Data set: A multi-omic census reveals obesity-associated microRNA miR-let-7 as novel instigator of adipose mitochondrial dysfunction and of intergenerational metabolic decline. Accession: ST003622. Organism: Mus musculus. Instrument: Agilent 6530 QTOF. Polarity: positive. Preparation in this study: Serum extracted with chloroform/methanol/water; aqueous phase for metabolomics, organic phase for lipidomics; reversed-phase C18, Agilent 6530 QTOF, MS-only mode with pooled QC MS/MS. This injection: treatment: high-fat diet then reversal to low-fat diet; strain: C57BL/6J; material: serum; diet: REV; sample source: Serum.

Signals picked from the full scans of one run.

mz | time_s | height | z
634.341 | 256 | 4.8e3 | 1
358.208 | 256 | 9.6e4 | 1
363.163 | 256 | 8.9e4 | 1
341.181 | 256 | 1.3e4 | 1
379.137 | 256 | 1.0e4 | -
823.257 | 256 | 4.3e3 | 2
160.097 | 256 | 5.1e3 | -
333.153 | 256 | 5.9e3 | 1
246.171 | 257 | 1.1e4 | 1
770.340 | 257 | 7.5e3 | 2
317.121 | 257 | 7.4e3 | -
130.159 | 257 | 1.8e4 | 1
276.127 | 257 | 1.6e4 | 1
577.764 | 257 | 1.4e4 | 2
217.098 | 257 | 2.6e4 | 1
594.820 | 257 | 6.4e3 | 2
419.728 | 257 | 4.4e3 | 2
595.070 | 258 | 6.8e3 | 2
792.760 | 258 | 5.4e3 | 3
409.182 | 258 | 6.2e3 | -
388.255 | 258 | 1.2e5 | 1
393.210 | 258 | 3.7e4 | 1
649.281 | 258 | 1.4e4 | 1
627.298 | 258 | 1.4e4 | 1
644.325 | 258 | 1.4e4 | 1
325.145 | 258 | 5.1e3 | 2
371.229 | 259 | 1.0e4 | -
270.192 | 260 | 1.0e4 | 1
275.147 | 260 | 9.0e3 | -
253.165 | 260 | 5.2e3 | -
141.959 | 260 | 6.2e3 | 1
334.140 | 260 | 6.2e3 | -
402.234 | 261 | 7.9e4 | 1
407.189 | 261 | 4.3e4 | 1
385.207 | 261 | 7.1e3 | -
423.164 | 261 | 6.8e3 | -
260.090 | 261 | 2.5e4 | 1
220.097 | 261 | 1.8e4 | 1
429.170 | 261 | 1.0e4 | 1
497.190 | 261 | 8.7e3 | 1
347.158 | 261 | 7.9e3 | 2
688.352 | 261 | 6.5e3 | 1
693.308 | 262 | 6.2e3 | 1
336.169 | 262 | 5.1e3 | 2
671.322 | 262 | 4.7e3 | 1
372.223 | 262 | 7.3e3 | 1
860.436 | 262 | 7.5e3 | 1
432.281 | 263 | 5.7e4 | 1
437.236 | 263 | 1.6e4 | 1
166.086 | 263 | 1.1e4 | -
330.016 | 263 | 8.0e3 | -
415.254 | 263 | 4.3e3 | -
308.033 | 263 | 1.6e4 | -
160.096 | 263 | 6.3e3 | -
361.146 | 263 | 6.1e3 | -
122.060 | 264 | 4.5e4 | 1
160.133 | 264 | 1.7e4 | 1
366.694 | 264 | 5.8e3 | 2
369.172 | 264 | 5.4e3 | 2
802.904 | 265 | 1.4e4 | 2
473.196 | 265 | 4.3e3 | -
446.260 | 265 | 4.1e4 | 1
451.214 | 265 | 1.7e4 | 1
275.102 | 265 | 8.7e3 | -
314.217 | 266 | 7.6e3 | -
149.024 | 266 | 6.0e3 | -
416.249 | 266 | 5.8e3 | -
476.306 | 267 | 2.7e4 | 1
481.261 | 267 | 7.8e3 | 1
391.184 | 267 | 4.6e3 | 2
388.706 | 267 | 5.2e3 | -
215.126 | 268 | 4.6e4 | 1
193.143 | 268 | 1.7e4 | 1
400.217 | 269 | 4.9e3 | 1
883.286 | 269 | 4.4e3 | 3
490.286 | 269 | 1.9e4 | 1
495.241 | 269 | 8.7e3 | 1
279.171 | 270 | 6.8e3 | -
520.333 | 270 | 1.5e4 | 1
525.288 | 270 | 4.7e3 | 1
298.163 | 271 | 5.1e3 | 1
534.312 | 272 | 8.6e3 | 1
564.359 | 273 | 8.8e3 | 1
977.245 | 273 | 7.2e3 | 2
976.994 | 273 | 4.5e3 | -
977.492 | 273 | 9.1e3 | 1
977.992 | 273 | 4.7e3 | -
754.523 | 274 | 1.8e4 | 3
905.229 | 274 | 1.5e4 | 1
754.358 | 274 | 1.3e4 | 3
905.428 | 274 | 1.3e4 | -
905.027 | 274 | 1.1e4 | 1
905.828 | 274 | 7.3e3 | -
210.110 | 274 | 1.2e4 | 1
905.628 | 274 | 1.0e4 | -
905.033 | 274 | 9.7e3 | 1
170.118 | 274 | 4.8e3 | -
754.192 | 274 | 4.7e3 | -
755.020 | 275 | 9.0e3 | -
271.116 | 275 | 5.0e3 | -
608.385 | 276 | 6.2e3 | 1
226.106 | 276 | 5.2e3 | -
263.069 | 277 | 7.8e4 | 1
285.050 | 277 | 1.9e4 | 1
525.128 | 277 | 8.7e3 | 1
941.457 | 279 | 5.6e3 | 2
260.187 | 280 | 3.3e4 | 1
427.198 | 280 | 1.3e4 | 1
194.082 | 281 | 2.1e4 | 1
1045.540 | 281 | 4.4e3 | 1
174.112 | 282 | 6.8e3 | -
226.144 | 282 | 5.8e3 | -
312.142 | 283 | 1.5e4 | 1
290.161 | 283 | 6.4e3 | -
361.015 | 287 | 7.5e3 | 1
307.096 | 288 | 4.5e5 | 1
613.182 | 288 | 1.6e5 | 1
329.077 | 288 | 1.5e5 | 1
635.164 | 288 | 9.2e4 | 1
657.146 | 288 | 4.0e4 | 1
345.049 | 288 | 1.4e4 | 1
651.132 | 288 | 1.1e4 | 1
667.100 | 288 | 9.5e3 | 1
973.187 | 288 | 7.7e3 | 1
995.168 | 288 | 4.4e3 | 1
304.192 | 288 | 2.0e4 | 1
651.135 | 288 | 1.2e4 | 1
673.119 | 288 | 6.8e3 | 1
351.060 | 288 | 5.1e3 | 1
985.211 | 288 | 4.9e3 | 1
181.013 | 288 | 4.6e3 | -
296.151 | 288 | 4.8e3 | -
811.402 | 289 | 1.1e4 | 1
933.461 | 290 | 1.8e5 | 2
622.644 | 290 | 5.5e4 | 3
944.451 | 290 | 5.0e4 | 2
952.435 | 290 | 6.0e3 | 2
629.970 | 290 | 5.8e3 | 3
955.439 | 290 | 7.4e3 | 2
983.482 | 292 | 7.7e3 | -
285.131 | 292 | 5.9e3 | -
983.613 | 292 | 4.8e3 | -
376.137 | 293 | 7.9e3 | 1
417.129 | 293 | 5.9e3 | 1
980.907 | 294 | 7.1e3 | -
981.332 | 294 | 6.4e3 | -
981.044 | 294 | 8.6e3 | -
351.118 | 295 | 6.5e4 | 1
701.226 | 296 | 4.8e3 | 1
373.102 | 297 | 1.8e4 | 1
439.112 | 300 | 4.7e3 | 1
395.148 | 301 | 3.7e5 | 1
417.129 | 301 | 2.6e5 | 1
833.250 | 301 | 2.2e4 | 1
789.284 | 301 | 2.0e4 | 1
433.102 | 301 | 1.7e4 | 1
811.265 | 301 | 4.7e3 | -
849.223 | 301 | 4.3e3 | 1
845.387 | 302 | 1.1e4 | 1
483.138 | 305 | 7.1e3 | 1
439.174 | 305 | 4.4e5 | 1
461.156 | 305 | 2.6e5 | 1
477.128 | 305 | 2.2e4 | 1
921.301 | 305 | 1.7e4 | 1
308.149 | 305 | 7.3e3 | 1
483.200 | 309 | 3.0e5 | 1
505.182 | 309 | 1.9e5 | 1
521.155 | 309 | 1.8e4 | 1
1009.354 | 309 | 4.7e3 | 1
549.208 | 312 | 2.0e5 | 1
565.180 | 312 | 2.0e4 | 1
527.226 | 312 | 3.5e5 | 1
544.252 | 312 | 3.7e4 | 1
571.253 | 314 | 2.0e5 | 1
593.235 | 314 | 1.3e5 | 1
588.279 | 314 | 8.6e4 | 1
615.216 | 315 | 2.9e4 | 1
609.207 | 315 | 1.4e4 | 1
659.243 | 316 | 1.5e4 | 1
637.260 | 317 | 8.0e4 | 1
632.304 | 317 | 7.9e4 | 1
615.277 | 317 | 7.6e4 | 1
207.159 | 317 | 1.3e4 | 1
653.232 | 317 | 9.3e3 | 1
224.185 | 317 | 5.5e3 | -
229.141 | 317 | 5.9e3 | 1
681.286 | 318 | 4.6e4 | 1
697.259 | 318 | 5.0e3 | 1
676.331 | 319 | 5.3e4 | 1
659.301 | 319 | 3.1e4 | 1
725.312 | 320 | 2.2e4 | 1
703.327 | 320 | 1.6e4 | 1
720.357 | 320 | 2.7e4 | 1
764.382 | 322 | 9.6e3 | 1
769.338 | 322 | 7.2e3 | 1
183.101 | 322 | 6.0e3 | -
747.354 | 322 | 4.7e3 | 1
244.155 | 326 | 1.2e5 | 1
227.128 | 326 | 1.1e5 | 1
249.110 | 326 | 9.9e4 | 1
